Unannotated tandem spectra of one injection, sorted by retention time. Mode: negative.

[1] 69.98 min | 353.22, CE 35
335.22 100
337.25 12
317.13 9
309.29 4
307.22 4
295.43 4
310.16 4
316.06 3
297.25 3
335.87 3
317.98 3
327.08 2
269.18 2
344.09 2
277.27 2

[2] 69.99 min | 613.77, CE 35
594.56 100
566.51 94
567.35 77
595.45 66
570.17 53
471.36 50
551.35 44
587.81 41
558.39 41
416.78 26
564.17 26
484.02 23
545.13 22
406.23 16
371.46 15
543.49 14
183.25 13
596.21 9
318.16 9
525.97 8
598.30 8
577.69 7

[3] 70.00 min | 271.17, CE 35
227.21 100
253.23 93
255.22 60
225.13 21
235.07 16
211.12 11
243.12 7
209.34 5
92.97 5
141.05 4
128.91 4
251.53 3
157.22 3
154.91 3
238.84 3
241.25 2
95.08 2
153.16 2
111.06 2

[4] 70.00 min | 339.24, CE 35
321.31 100
183.01 33
295.05 25
323.28 12
339.41 6
143.04 4
303.28 4
196.94 3
226.11 3
184.07 3
304.00 3
253.64 3
279.12 2
189.06 2

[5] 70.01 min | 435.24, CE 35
391.37 100
389.01 81
417.12 61
399.85 60
339.37 46
243.15 43
364.15 41
353.52 32
335.48 32
406.82 31
295.33 30
435.36 29
209.06 27
365.54 25
341.02 25
285.16 24
345.36 19
221.23 16
371.29 14
393.33 14
366.89 9
297.21 9

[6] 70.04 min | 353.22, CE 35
335.29 100
337.18 14
259.28 9
309.30 8
315.93 4
336.16 3
291.50 3
311.39 3
306.54 2
240.99 2
316.92 2

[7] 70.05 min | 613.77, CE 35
594.98 100
596.22 99
580.87 65
604.15 65
567.13 60
204.98 45
596.97 43
566.43 38
505.09 38
591.16 33
446.20 28
576.87 28
423.14 26
388.01 25
282.15 23
553.84 21
613.37 20
365.00 20
265.47 20
539.10 19
367.22 19
187.12 19

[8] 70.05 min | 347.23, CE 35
329.28 100
285.35 20
311.25 15
269.23 14
303.07 6
313.27 6
253.24 4
331.36 3
248.05 2

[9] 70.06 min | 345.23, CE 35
327.25 100
309.31 16
301.10 11
283.39 8
285.24 6
265.34 6
281.21 5
249.26 4
251.21 4
311.31 4
301.84 3
198.81 3
271.49 3
111.10 3
257.14 2

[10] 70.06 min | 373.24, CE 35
355.37 100
327.37 42
329.19 11
357.26 10
337.37 10
245.22 7
328.26 7
314.12 6
339.32 5
345.13 5
311.40 5
287.34 5
243.00 4
315.39 3
255.01 2
273.31 2
333.09 2

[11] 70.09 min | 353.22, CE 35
335.32 100
337.39 15
309.38 8
259.28 6
283.17 6
336.64 4
317.30 4
279.76 3
239.16 3
319.25 3
257.07 2

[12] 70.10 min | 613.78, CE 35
577.74 100
595.66 79
567.17 64
469.25 37
552.48 36
461.21 36
481.81 36
353.36 30
550.20 24
533.50 20
430.17 19
588.08 18
419.34 17
431.42 16
586.13 16
529.97 16
513.94 15
429.38 14
521.37 12
506.80 11
222.98 10
281.92 10

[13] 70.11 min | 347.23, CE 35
329.22 100
311.30 12
269.33 12
285.28 10
302.99 5
301.03 4
255.19 3
281.27 3
313.18 2
235.34 2

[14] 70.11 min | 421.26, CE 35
357.22 100
403.43 92
341.47 73
339.55 60
377.02 34
400.82 25
325.45 22
293.12 21
275.14 18
353.07 16
375.15 15
377.67 14
263.39 14
395.18 14
225.02 11
405.57 11
378.76 10
394.36 10
329.48 10
393.73 9
205.22 9
337.31 9

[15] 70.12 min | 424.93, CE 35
406.38 100
407.29 68
339.45 64
381.30 63
357.31 53
380.20 36
379.15 33
388.47 33
237.03 31
212.91 27
151.08 18
335.34 17
390.30 17
408.92 15
337.10 15
360.22 14
135.97 13
341.35 13
283.27 12
367.63 11
257.14 9
327.49 9

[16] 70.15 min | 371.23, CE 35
353.32 100
325.28 8
335.25 6
327.40 5
311.44 5
313.19 4
277.30 4
271.35 3
309.35 3
293.32 3
260.99 3
299.19 2
343.26 2
259.05 2
355.46 2
169.22 2

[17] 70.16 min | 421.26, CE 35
403.32 100

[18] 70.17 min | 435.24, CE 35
389.10 100
417.25 59
400.20 37
287.10 33
392.57 30
419.35 29
399.03 26
353.18 19
371.30 18
347.01 17
355.25 16
360.73 16
292.96 15
390.96 14
361.88 13
367.12 13
305.16 12
339.08 8
264.75 8
336.98 7
355.92 7
200.99 7

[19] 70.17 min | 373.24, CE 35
355.29 100
327.26 33
337.34 16
287.24 12
328.35 11
329.21 11
311.39 7
339.25 7
313.35 5
271.47 4
357.30 4
241.54 3
231.34 3
336.25 3
289.27 3
275.15 3
313.96 2

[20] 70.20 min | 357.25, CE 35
339.29 100
341.40 14
323.33 10
311.01 9
285.39 7
340.56 7
321.36 5
229.10 4
313.34 2
262.23 2
243.06 2

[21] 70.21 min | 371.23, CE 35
353.35 100
335.34 11
325.14 6
259.41 3
313.33 3
311.14 3
261.08 2
301.44 2

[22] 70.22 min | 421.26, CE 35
403.08 100
375.30 74
357.45 53
385.30 41
377.25 35
325.47 29
412.02 26
374.68 20
353.06 17
277.05 15
291.13 14
339.47 11
386.37 10
367.17 9
321.24 8
351.93 8
359.09 7
263.29 6
343.56 6
366.44 6
337.96 5
376.21 5

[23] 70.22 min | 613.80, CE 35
567.24 100
529.12 43
554.41 32
441.17 31
327.39 30
483.18 29
563.13 27
257.05 27
592.04 25
596.06 24
546.37 23
551.72 21
544.07 18
609.38 17
550.36 13
517.35 12
425.26 12
575.34 10
281.60 10
278.96 9
568.21 9
570.02 8

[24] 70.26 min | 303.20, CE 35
285.19 100
287.31 5

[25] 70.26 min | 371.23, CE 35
353.24 100
335.22 8
311.38 7
325.14 6
337.25 6
339.08 6
259.14 4
327.06 3
355.44 3
181.02 2
297.26 2
309.33 2

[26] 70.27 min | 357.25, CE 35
339.27 100
341.31 17
311.08 10
323.38 10
313.47 6
315.41 4
228.95 4
321.15 4
312.71 4
285.29 3
297.15 3
257.08 2
185.08 2
295.31 2
241.30 2

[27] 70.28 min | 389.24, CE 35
371.33 100
343.09 48
353.47 15
275.19 13
355.37 12
372.33 12
201.26 9
289.16 9
315.25 9
345.37 9
329.28 9
301.31 8
293.15 8
369.08 8
303.12 7
304.94 5
148.88 5
173.02 5
287.28 5
331.08 5
219.18 5
327.48 4

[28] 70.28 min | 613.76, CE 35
595.51 100
554.54 67
567.52 39
594.43 36
613.37 35
596.50 32
403.42 28
530.35 27
577.13 27
553.08 24
566.91 23
605.25 23
426.39 22
226.93 20
511.07 18
468.23 18
590.84 15
550.89 15
273.27 15
556.63 13
540.91 12
313.58 11

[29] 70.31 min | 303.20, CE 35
285.24 100

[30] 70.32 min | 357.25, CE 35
339.23 100
341.32 14
311.18 10
323.36 9
313.15 8
340.00 5
295.30 5
285.33 4
257.09 3
215.11 3
315.42 2
185.09 2
271.29 2

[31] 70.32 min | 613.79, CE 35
577.33 100
578.33 84
569.91 60
535.55 40
567.18 39
591.81 33
418.10 29
598.29 28
576.15 25
417.05 25
445.24 23
551.33 22
499.24 19
596.08 17
553.58 17
486.07 17
571.26 16
427.25 16
231.21 13
595.30 13
513.83 13
518.66 11

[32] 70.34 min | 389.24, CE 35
371.17 100
343.19 30
345.41 16
317.02 11
372.33 10
380.12 7
346.32 7
158.94 7
339.46 7
293.26 6
271.31 6
344.45 5
330.91 5
202.99 5
246.99 5
347.12 4
273.00 4
285.06 4
353.39 4
373.20 4
211.02 4
309.28 4

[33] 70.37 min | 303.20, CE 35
285.28 100
287.13 3

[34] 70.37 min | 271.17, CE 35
227.21 100
253.23 91
255.20 56
225.23 18
235.16 16
209.10 8
243.26 5
211.14 5
92.78 3
128.93 3
229.00 3
241.36 3

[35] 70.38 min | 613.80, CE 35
569.49 100
518.01 96
596.48 79
595.32 71
523.33 53
468.46 42
557.13 36
499.12 35
578.39 35
577.26 34
570.22 33
539.04 32
307.36 24
521.12 24
526.46 23
402.39 23
339.32 22
435.03 21
507.37 20
579.14 18
425.26 17
567.38 17

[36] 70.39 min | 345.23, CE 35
327.31 100
309.27 26
301.20 12
283.28 10
267.22 8
281.13 5
311.20 4
249.07 4
265.35 4
269.22 3
146.91 2
141.06 2
255.17 2

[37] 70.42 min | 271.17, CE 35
227.23 100
255.22 55
253.20 49
235.19 6
225.12 5
199.20 4
243.16 4
211.24 4
156.89 3
92.84 3
213.28 3
209.26 3

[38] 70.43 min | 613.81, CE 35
595.16 100
592.05 75
526.96 49
517.54 47
354.26 44
577.10 43
521.16 42
605.19 35
528.44 29
532.05 27
340.94 27
536.13 24
344.02 24
585.80 22
567.48 22
381.26 22
371.19 22
545.21 21
417.96 21
559.43 18
262.99 17
529.44 16

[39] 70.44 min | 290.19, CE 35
272.23 100
271.19 49

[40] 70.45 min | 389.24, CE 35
371.24 100
343.39 43
353.31 29
345.12 20
292.92 20
373.68 16
372.34 16
261.30 14
289.17 12
215.27 12
329.17 10
275.04 9
325.86 9
201.25 9
346.21 9
370.44 8
339.38 8
301.45 7
311.23 7
177.23 6
233.13 6
325.13 5

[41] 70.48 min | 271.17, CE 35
227.20 100
253.21 69
255.27 56
235.22 17
225.17 8
211.33 7
209.29 6
251.18 3
92.97 3
217.24 3
243.28 3
223.33 2
271.29 2

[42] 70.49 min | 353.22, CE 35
335.31 100
337.36 30
259.36 9
309.11 8
317.16 7
215.10 6
243.14 4
291.32 4
310.19 3
257.33 3
279.47 2
241.36 2
255.35 2
336.37 2
229.24 2
321.41 2
183.05 2
297.48 2

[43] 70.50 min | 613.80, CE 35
250.15 100
555.09 85
596.33 81
595.40 73
568.89 69
577.48 65
566.88 44
346.20 44
373.14 34
533.22 34
412.33 31
347.15 27
576.22 25
458.85 23
568.00 21
226.98 20
241.20 19
429.16 16
227.87 15
444.03 14
571.13 14
448.80 14

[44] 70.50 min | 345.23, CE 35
327.21 100
309.36 25
311.23 12
283.31 9
285.34 8
249.14 7
267.30 6
303.45 4
271.42 3
281.19 3
301.09 3
299.39 3
328.37 3
233.20 2
291.36 2

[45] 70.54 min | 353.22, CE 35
335.35 100
337.28 17
259.28 11
317.34 4
311.50 4
319.26 4
307.03 3
269.17 2

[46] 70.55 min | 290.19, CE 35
272.22 100
271.24 73
273.12 2
274.25 2

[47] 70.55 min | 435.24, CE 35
400.26 100
417.19 85
353.27 38
415.10 35
409.00 28
350.26 24
389.15 19
379.07 19
343.11 19
391.19 17
356.25 16
363.41 15
195.04 13
317.42 13
419.34 12
402.69 10
294.18 10
211.15 10
233.28 9
398.05 8
335.56 8
418.43 8

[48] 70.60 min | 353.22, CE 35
335.29 100
337.39 11
307.10 7
259.44 5
309.14 5
317.24 5
336.43 5
319.24 4
258.71 3
243.06 3
311.28 3
156.95 2
318.16 2

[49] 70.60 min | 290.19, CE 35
272.21 100
271.24 61
273.11 2
274.17 2

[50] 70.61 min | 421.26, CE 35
403.37 100
325.32 57
374.90 36
357.58 33
339.07 26
376.97 19
351.55 12
385.42 11
379.96 10
343.20 9
392.18 7
353.86 7
359.33 7
326.91 7
391.02 6
331.12 6
321.19 6
363.08 5
361.24 5
178.87 5
379.21 5
320.31 5

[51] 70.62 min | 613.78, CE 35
567.12 100
447.52 67
595.51 60
472.02 54
545.28 53
533.40 49
568.79 45
483.75 42
521.28 39
423.67 36
529.37 34
401.49 32
285.41 31
594.72 27
242.20 27
518.47 21
596.23 19
324.36 16
570.45 13
591.95 13
460.32 13
412.31 11

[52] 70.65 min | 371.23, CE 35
353.28 100
311.37 6
327.24 6
339.23 5
328.31 5
335.14 5
354.30 5
309.33 4
199.12 4
162.91 3
325.47 3
355.46 3
267.23 3
305.06 3
299.29 3
225.22 3
310.17 3
215.33 2
241.05 2

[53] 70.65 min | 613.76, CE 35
595.75 100
523.64 59
567.26 40
568.10 32
513.29 27
575.21 27
549.32 25
522.76 24
447.31 22
266.99 21
596.52 20
469.52 19
353.26 18
545.39 18
432.00 18
571.28 15
556.68 13
572.92 13
539.23 13
507.05 12
425.96 12
305.29 11

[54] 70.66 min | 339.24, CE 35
321.28 100
183.01 30
295.32 15
323.21 8
303.30 7
156.02 5
184.08 4
197.09 3
239.19 3
339.37 3
185.14 3
146.81 2
296.34 2
198.13 2
281.23 2
224.93 2
211.29 2

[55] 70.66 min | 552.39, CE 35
456.32 100
515.99 72
203.95 54
505.99 44
534.17 39
513.82 31
344.04 29
418.62 25
454.81 24
530.21 24
493.17 22
542.95 19
487.75 19
479.34 17
544.54 16
507.27 16
509.92 13
522.68 12
222.03 12
537.15 12
534.93 11
305.18 11

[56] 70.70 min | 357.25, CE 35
339.30 100
341.42 14
323.19 13
311.25 9
313.14 5
229.03 5
257.27 4
254.91 4
299.04 3
321.37 2
325.22 2
271.63 2
285.31 2

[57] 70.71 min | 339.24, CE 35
321.28 100
323.29 14
182.90 13
295.08 11
184.19 4
339.52 3
311.50 2
293.05 2
321.91 2

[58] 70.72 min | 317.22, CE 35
299.36 100
255.34 2
273.13 2
301.19 2

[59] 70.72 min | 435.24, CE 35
417.10 100
399.99 60
419.36 14
389.41 14
371.08 11
271.14 10
335.20 8
172.18 8
287.37 7
302.33 7
228.96 6
391.46 6
427.40 5
339.16 5
345.23 4
433.06 4
185.18 4
321.36 3
435.14 3
199.15 3
304.95 3
293.17 3

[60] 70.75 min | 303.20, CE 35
285.26 100
287.24 3

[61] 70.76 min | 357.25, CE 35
339.30 100
341.31 31
321.31 7
200.98 5
311.29 5
285.17 5
323.27 5
299.32 5
271.25 5
243.33 4
173.15 3
229.02 3
304.97 3
315.39 2
295.25 2
313.23 2
297.20 2

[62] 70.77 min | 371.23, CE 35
353.24 100
325.10 8
355.25 7
327.47 5
311.30 5
285.14 3
255.34 3
187.09 3
339.41 2

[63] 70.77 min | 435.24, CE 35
417.54 100
416.81 68
391.45 38
400.22 38
399.26 35
333.41 29
353.25 28
335.24 27
418.18 26
389.29 26
354.91 24
374.32 22
414.81 21
371.67 21
379.08 17
313.07 16
331.22 13
390.38 13
317.11 12
217.27 11
227.19 11
285.08 10

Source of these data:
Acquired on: LTQ-FT (Thermo Fisher Scientific)
This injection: a blank or control run
Data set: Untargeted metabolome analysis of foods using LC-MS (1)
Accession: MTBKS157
